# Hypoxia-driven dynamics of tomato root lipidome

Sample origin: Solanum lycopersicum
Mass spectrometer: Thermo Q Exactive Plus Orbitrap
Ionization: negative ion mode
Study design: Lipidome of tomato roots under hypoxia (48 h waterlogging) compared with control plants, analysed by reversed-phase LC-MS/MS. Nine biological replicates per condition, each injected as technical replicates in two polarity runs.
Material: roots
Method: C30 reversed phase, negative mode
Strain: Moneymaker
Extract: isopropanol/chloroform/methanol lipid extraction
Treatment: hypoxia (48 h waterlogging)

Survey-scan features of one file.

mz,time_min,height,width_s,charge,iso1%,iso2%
127.0387,17.15,1.1e5,72,-,-,-
666.5291,17.17,4.0e5,10,1,49,10
173.9253,17.17,1.9e5,90,-,-,-
113.0240,17.17,1.5e5,6,-,-,-
594.5104,17.17,5.9e4,8,-,-,-
856.6071,17.20,5.0e5,11,1,51,14
756.5549,17.20,2.2e5,11,1,42,11
437.2056,17.20,1.5e5,87,-,-,-
794.5705,17.25,1.3e5,10,1,53,-
801.5737,17.25,1.2e5,18,1,50,-
840.5758,17.25,5.6e4,16,1,67,-
101.9400,17.28,1.1e5,106,-,-,-
158.8920,17.28,8.8e4,13,-,-,-
178.9768,17.28,6.0e4,69,-,-,-
112.9802,17.31,2.1e5,45,-,-,-
115.9232,17.31,6.9e4,52,-,-,-
158.9676,17.36,8.3e4,42,-,-,-
204.8819,17.36,7.3e4,71,-,-,-
196.8538,17.36,5.6e4,21,-,-,-
410.8426,17.36,5.1e4,68,-,-,-
188.8870,17.39,1.4e5,24,-,-,-
206.8501,17.39,4.9e4,35,-,-,-
112.9802,17.41,2.2e5,47,-,-,-
135.8935,17.41,6.6e4,21,-,-,-
258.9007,17.44,4.3e5,39,-,-,-
827.5898,17.44,2.5e5,11,1,51,16
334.8235,17.44,5.3e4,68,-,-,-
134.8934,17.47,3.8e5,37,-,-,-
113.0228,17.47,2.8e5,32,-,-,-
118.9351,17.47,1.2e5,61,-,-,-
763.5492,17.47,1.2e5,10,1,48,-
112.9974,17.47,8.8e4,10,-,-,-
115.9594,17.47,6.6e4,42,-,-,-
200.8581,17.49,2.4e5,37,-,-,-
160.9782,17.49,1.4e5,64,-,-,-
112.9810,17.52,2.3e5,13,-,-,-
259.9005,17.52,9.8e4,39,-,-,-
158.9810,17.52,7.4e4,42,-,-,-
190.9204,17.52,7.1e4,106,-,-,-
854.6282,17.52,5.5e4,13,1,68,-
304.8988,17.52,5.3e4,39,-,-,-
189.9203,17.55,5.2e5,266,-,-,-
226.9780,17.55,5.0e5,66,1,6,-
114.9327,17.55,3.6e5,42,-,-,-
101.9323,17.55,3.5e5,238,-,-,-
159.8928,17.55,1.8e5,74,-,-,-
213.9101,17.55,1.6e5,47,-,-,-
113.0243,17.55,9.9e4,24,-,-,-
160.9344,17.55,9.7e4,64,-,-,-
322.7976,17.55,9.6e4,34,-,-,-
335.8560,17.55,6.6e4,39,-,-,-
212.8490,17.55,6.4e4,42,-,-,-
158.9088,17.55,6.2e4,27,-,-,-
193.9307,17.55,5.1e4,131,-,-,-
324.7946,17.55,5.0e4,50,-,-,-
199.8504,17.57,1.4e5,42,-,-,-
102.9305,17.57,1.1e5,63,-,-,-
119.9230,17.57,7.5e4,58,-,-,-
333.8558,17.57,7.0e4,42,-,-,-
160.9900,17.57,6.6e4,64,-,-,-
201.8584,17.57,6.2e4,37,-,-,-
225.8969,17.57,5.5e4,69,-,-,-
333.8248,17.57,5.3e4,14,-,-,-
118.9228,17.60,5.6e5,103,-,-,-
133.9223,17.60,4.7e5,105,-,-,-
131.9143,17.60,2.0e5,129,-,-,-
156.8938,17.60,1.9e5,77,-,-,-
173.8681,17.60,5.2e4,48,-,-,-
303.8984,17.63,1.3e5,60,-,-,-
206.8826,17.63,1.0e5,84,-,-,-
210.9159,17.63,8.7e4,77,-,-,-
115.8788,17.63,7.5e4,27,-,-,-
112.9976,17.63,7.1e4,13,-,-,-
203.8831,17.63,6.6e4,69,-,-,-
332.8265,17.66,1.6e5,66,-,-,-
336.8557,17.66,1.0e5,39,-,-,-
585.3771,17.66,9.1e4,6,-,-,-
334.8546,17.66,8.5e4,42,-,-,-
330.8569,17.66,7.7e4,27,-,-,-
798.5657,17.66,7.6e4,11,1,39,-
944.6752,17.66,6.0e4,8,1,82,-
545.2963,17.66,5.4e4,18,-,-,-
548.2991,17.66,5.0e4,16,-,-,-
257.9084,17.68,1.2e5,69,-,-,-
100.9245,17.71,3.1e5,55,-,-,-
549.2971,17.71,1.0e5,18,-,-,-
101.9227,17.71,9.3e4,101,-,-,-
806.5909,17.71,7.7e4,13,1,75,-
547.2969,17.71,7.1e4,19,-,-,-
966.6443,17.71,6.2e4,10,-,-,-
158.9815,17.74,7.8e4,16,-,-,-
158.9898,17.74,7.1e4,172,-,-,-
965.6413,17.74,6.1e4,8,-,-,-
239.0595,17.76,6.2e4,18,-,-,-
114.9327,17.82,3.6e5,42,-,-,-
744.5550,17.82,1.7e5,10,1,50,-
115.9148,17.82,7.1e4,10,-,-,-
127.0387,17.84,9.6e4,29,-,-,-
112.9976,17.84,9.1e4,16,-,-,-
827.5898,17.87,1.4e5,10,1,50,-
158.8920,17.87,8.7e4,11,-,-,-
206.9721,17.90,1.6e5,77,-,-,-
314.8606,17.90,5.1e4,16,-,-,-
180.9725,17.92,1.9e5,69,-,-,-
551.1986,17.95,4.0e5,13,1,29,-
113.0230,17.95,2.9e5,14,-,-,-
146.9222,17.95,2.7e5,71,-,-,-
147.9200,17.98,1.9e5,77,-,-,-
858.6233,17.98,9.2e4,13,1,62,-
158.8920,17.98,7.9e4,8,-,-,-
991.6576,18.00,1.6e5,11,1,53,-
756.5547,18.03,2.1e5,10,1,44,10
722.5551,18.03,1.0e5,10,1,51,-
815.5899,18.03,9.7e4,10,1,36,-
115.9147,18.03,5.0e4,6,-,-,-
654.5678,18.06,7.5e4,11,-,-,-
343.8521,18.11,9.5e4,135,-,-,-
158.9675,18.11,8.2e4,24,-,-,-
158.9813,18.11,6.9e4,31,-,-,-
928.6343,18.14,3.4e5,13,1,60,19
974.6238,18.14,3.1e5,15,1,72,25
248.9602,18.14,2.2e5,10,-,-,-
829.5794,18.14,5.2e4,11,-,-,-
749.4992,18.14,5.2e4,15,-,-,-
194.8775,18.14,5.0e4,24,-,-,-
258.9007,18.16,4.1e5,31,-,-,-
136.8904,18.16,2.6e5,16,-,-,-
200.8582,18.16,2.2e5,15,-,-,-
681.5122,18.16,1.7e5,10,1,47,-
112.9976,18.16,8.6e4,19,-,-,-
637.5052,18.16,7.5e4,6,-,-,-
196.8782,18.16,6.0e4,31,-,-,-
849.5885,18.19,1.9e5,10,1,39,-
135.8935,18.19,9.7e4,16,-,-,-
259.9006,18.19,9.2e4,16,-,-,-
159.0390,18.19,6.4e4,35,-,-,-
210.8482,18.19,5.6e4,29,-,-,-
877.6372,18.19,5.6e4,13,-,-,-
170.8323,18.19,5.4e4,10,-,-,-
160.9727,18.25,4.0e5,176,-,-,-
814.6397,18.25,7.8e4,19,1,57,-
823.5732,18.25,6.1e4,10,-,-,-
115.9604,18.25,6.0e4,13,-,-,-
146.9378,18.27,7.5e4,34,-,-,-
850.6218,18.27,6.8e4,16,-,-,-
159.0408,18.27,6.2e4,15,-,-,-
922.6389,18.27,5.6e4,8,-,-,-
714.5071,18.30,1.9e5,10,1,45,-
158.8920,18.33,7.7e4,19,-,-,-
870.6228,18.38,1.2e5,11,1,47,-
112.9788,18.38,1.0e5,19,-,-,-
115.9236,18.38,7.7e4,18,-,-,-
158.9814,18.38,7.1e4,16,-,-,-
142.9278,18.41,4.0e5,105,-,-,-
336.8556,18.41,1.0e5,23,-,-,-
144.9586,18.41,8.0e4,31,-,-,-
115.9143,18.41,5.9e4,13,-,-,-
134.9205,18.43,1.3e5,105,-,-,-
158.8921,18.43,1.0e5,18,-,-,-
158.9678,18.43,8.1e4,29,-,-,-
115.9150,18.43,6.8e4,15,-,-,-
709.5622,18.43,6.7e4,8,-,-,-
333.8560,18.43,6.5e4,19,-,-,-
196.8538,18.43,6.3e4,14,-,-,-
100.9245,18.46,3.5e5,42,-,-,-
145.9300,18.46,3.3e5,263,-,-,-
160.8916,18.46,2.1e5,161,-,-,-
199.8504,18.46,1.1e5,18,-,-,-
146.9265,18.46,9.3e4,35,-,-,-
334.8547,18.46,8.9e4,23,-,-,-
322.7976,18.46,8.9e4,16,-,-,-
204.8819,18.46,7.3e4,19,-,-,-
115.8792,18.46,7.2e4,34,-,-,-
324.7946,18.46,6.9e4,13,-,-,-
331.8286,18.46,6.6e4,47,-,-,-
958.6896,18.46,6.6e4,6,1,66,-
335.8561,18.46,5.4e4,13,-,-,-
332.8265,18.49,1.5e5,43,-,-,-
206.8826,18.49,1.0e5,23,-,-,-
160.9344,18.49,9.1e4,14,-,-,-
203.8830,18.49,7.3e4,21,-,-,-
115.9405,18.49,5.9e4,44,-,-,-
159.0407,18.49,5.9e4,11,-,-,-
828.5760,18.51,3.5e5,13,1,48,22
842.5893,18.51,1.3e5,15,1,50,-
200.8838,18.51,5.8e4,26,-,-,-
173.9252,18.54,2.0e5,29,-,-,-
112.9975,18.54,8.8e4,19,-,-,-
112.9444,18.57,1.8e5,26,-,-,-
782.5699,18.59,1.1e5,11,1,52,-
145.0494,18.65,4.1e5,37,-,-,-
551.1986,18.65,3.5e5,29,1,30,-
146.9223,18.65,2.6e5,34,-,-,-
342.8549,18.67,3.2e5,45,-,-,-
597.1885,18.67,3.2e5,27,-,-,-
248.9602,18.67,2.4e5,13,-,-,-
340.8595,18.67,9.3e4,132,-,-,-
709.5618,18.67,6.8e4,11,1,51,-
158.9804,18.67,5.4e4,27,-,-,-
341.8572,18.70,2.6e5,129,-,-,-
